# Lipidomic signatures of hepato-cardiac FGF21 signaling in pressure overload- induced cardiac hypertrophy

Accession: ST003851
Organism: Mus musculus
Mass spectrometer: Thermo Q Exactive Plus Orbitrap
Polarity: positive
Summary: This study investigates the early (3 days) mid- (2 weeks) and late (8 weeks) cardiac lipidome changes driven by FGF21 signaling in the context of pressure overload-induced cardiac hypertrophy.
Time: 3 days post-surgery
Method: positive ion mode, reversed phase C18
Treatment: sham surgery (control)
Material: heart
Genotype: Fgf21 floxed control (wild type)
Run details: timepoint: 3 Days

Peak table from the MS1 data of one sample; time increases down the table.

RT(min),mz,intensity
14.48,474.342,9.8e4
14.48,182.190,9.0e4
14.48,436.291,8.9e4
14.48,414.285,8.7e4
14.48,478.301,8.0e4
14.48,428.300,7.7e4
14.50,695.504,8.0e5
14.50,515.424,2.9e5
14.50,392.264,1.5e5
14.50,320.206,1.2e5
14.50,430.316,9.6e4
14.52,642.604,3.2e5
14.52,694.635,2.9e5
14.52,668.619,1.1e5
14.52,342.227,8.3e4
14.54,239.225,2.0e5
14.54,812.696,1.0e5
14.56,211.193,4.0e5
14.56,344.243,1.5e5
14.56,854.745,8.8e4
14.58,803.595,2.2e5
14.58,362.253,1.5e5
14.58,318.191,1.5e5
14.59,798.640,1.9e6
14.59,844.735,3.3e5
14.59,638.645,2.7e5
14.59,825.651,1.5e5
14.59,921.754,8.7e4
14.59,252.228,8.0e4
14.60,422.275,9.4e4
14.60,302.196,8.3e4
14.60,726.661,7.9e4
14.62,846.694,9.4e5
14.62,608.634,5.9e5
14.62,676.659,1.7e5
14.62,366.248,1.4e5
14.62,684.613,1.3e5
14.62,434.275,1.1e5
14.63,843.731,6.6e5
14.63,682.670,2.2e5
14.63,462.306,2.0e5
14.63,1101.893,2.0e5
14.63,595.472,1.6e5
14.63,1074.866,1.4e5
14.63,1486.973,1.3e5
14.63,1073.862,1.2e5
14.63,430.280,9.7e4
14.63,251.196,9.7e4
14.63,502.373,9.3e4
14.63,488.358,8.2e4
14.63,518.369,7.7e4
14.66,709.718,1.5e6
14.66,830.662,1.2e6
14.66,815.699,1.1e6
14.66,1495.962,8.0e5
14.66,577.518,5.1e5
14.66,672.626,2.6e5
14.66,764.523,1.5e5
14.66,938.722,1.4e5
14.66,912.707,1.3e5
14.66,811.605,1.1e5
14.66,400.269,1.1e5
14.66,656.582,1.0e5
14.66,356.243,9.8e4
14.66,432.332,7.5e4
14.67,786.700,1.6e6
14.67,800.716,6.7e5
14.67,1030.781,5.9e5
14.67,758.668,3.9e5
14.67,862.692,2.1e5
14.67,193.122,1.0e5
14.67,246.242,1.0e5
14.67,759.572,9.5e4
14.67,168.102,8.7e4
14.67,297.242,7.9e4
14.67,165.091,7.6e4
14.71,793.613,1.2e6
14.71,964.737,6.4e5
14.71,501.408,3.9e5
14.71,899.729,1.7e5
14.71,378.248,1.7e5
14.71,332.206,1.4e5
14.71,318.315,1.2e5
14.71,208.133,1.1e5
14.71,492.316,1.1e5
14.71,488.396,9.3e4
14.71,562.404,7.5e4
14.74,1438.971,7.4e5
14.74,571.471,5.6e5
14.74,888.707,5.6e5
14.74,1421.944,4.1e5
14.74,310.310,1.8e5
14.74,376.232,1.7e5
14.74,362.217,1.3e5
14.78,621.487,1.5e6
14.78,508.349,9.2e5
14.78,1462.972,8.7e5
14.78,590.427,5.2e5
14.78,415.211,5.2e5
14.78,1469.942,4.3e5
14.78,199.180,2.7e5
14.78,370.258,1.7e5
14.78,196.133,1.6e5
14.78,450.306,1.6e5
14.81,163.148,2.0e6
14.81,826.668,1.5e6
14.81,388.255,1.0e6
14.81,169.086,7.9e5
14.81,781.613,7.3e5
14.81,205.085,5.9e5
14.81,612.557,4.7e5
14.81,369.351,3.9e5
14.81,898.727,3.4e5
14.84,650.510,1.3e6
14.84,665.513,5.0e5
14.84,432.280,9.0e4
14.88,664.659,2.0e6
14.88,226.180,1.8e5
14.88,830.568,1.4e5
14.88,334.185,1.2e5
14.88,227.127,1.1e5
14.91,673.518,2.0e6
14.91,914.722,1.1e6
14.91,788.672,5.7e5
14.91,794.643,3.1e5
14.91,682.540,3.0e5
14.91,759.637,1.6e5
14.91,759.571,1.1e5
14.91,836.610,9.9e4
14.95,1414.972,1.7e6
14.95,547.471,1.6e6
14.95,1397.947,1.1e6
14.95,1483.029,9.9e5
14.95,515.537,1.2e5
14.95,416.213,1.1e5
14.95,274.164,9.9e4
14.98,1042.758,1.9e6
14.98,1471.956,1.8e6
14.98,1008.801,1.2e6
14.98,1084.832,1.1e6
14.98,1112.861,9.5e5
14.98,1016.742,9.1e5
14.98,833.472,8.6e5
14.98,851.482,6.0e5
14.98,850.498,5.7e5
14.98,1059.818,5.1e5
14.98,838.691,4.6e5
14.98,941.718,4.3e5
14.98,1058.814,4.2e5
14.98,1007.781,3.9e5
14.98,432.237,1.7e5
14.98,816.648,1.3e5
15.02,890.721,2.1e6
15.02,634.539,1.2e6
15.02,916.714,8.2e5
15.02,890.700,3.1e5
15.02,712.644,2.9e5
15.02,813.683,2.3e5
15.02,811.603,1.6e5
15.02,900.741,1.2e5
15.05,1499.990,1.8e6
15.05,197.080,1.6e6
15.05,854.722,8.0e5
15.05,992.742,6.9e5
15.09,1033.795,1.9e6
15.09,1026.847,1.7e6
15.09,1048.831,1.6e6
15.09,980.769,1.3e6
15.09,983.782,9.8e5
15.09,878.722,7.1e5
15.09,754.649,6.9e5
15.09,643.529,3.2e5
15.09,864.689,1.5e5
15.09,409.382,1.2e5
15.12,1086.846,1.3e6
15.12,904.738,1.0e6
15.12,1114.877,9.4e5
15.12,651.535,7.5e5
15.12,673.518,7.4e5
15.12,587.503,7.4e5
15.12,1437.978,5.4e5
15.12,1006.784,3.2e5
15.12,501.408,2.9e5
15.12,764.676,2.9e5
15.12,675.535,2.5e5
15.12,660.489,1.8e5
15.12,914.779,1.7e5
15.12,476.321,1.5e5
15.12,425.490,1.2e5
15.12,424.362,1.2e5
15.16,1060.832,1.5e6
15.16,1416.987,1.2e6
15.16,547.471,9.7e5
15.16,1399.962,7.6e5
15.16,958.785,7.0e5
15.16,790.691,6.5e5
15.16,500.370,1.2e5
15.16,318.315,1.1e5
15.19,930.754,8.3e5
15.19,355.283,1.1e5
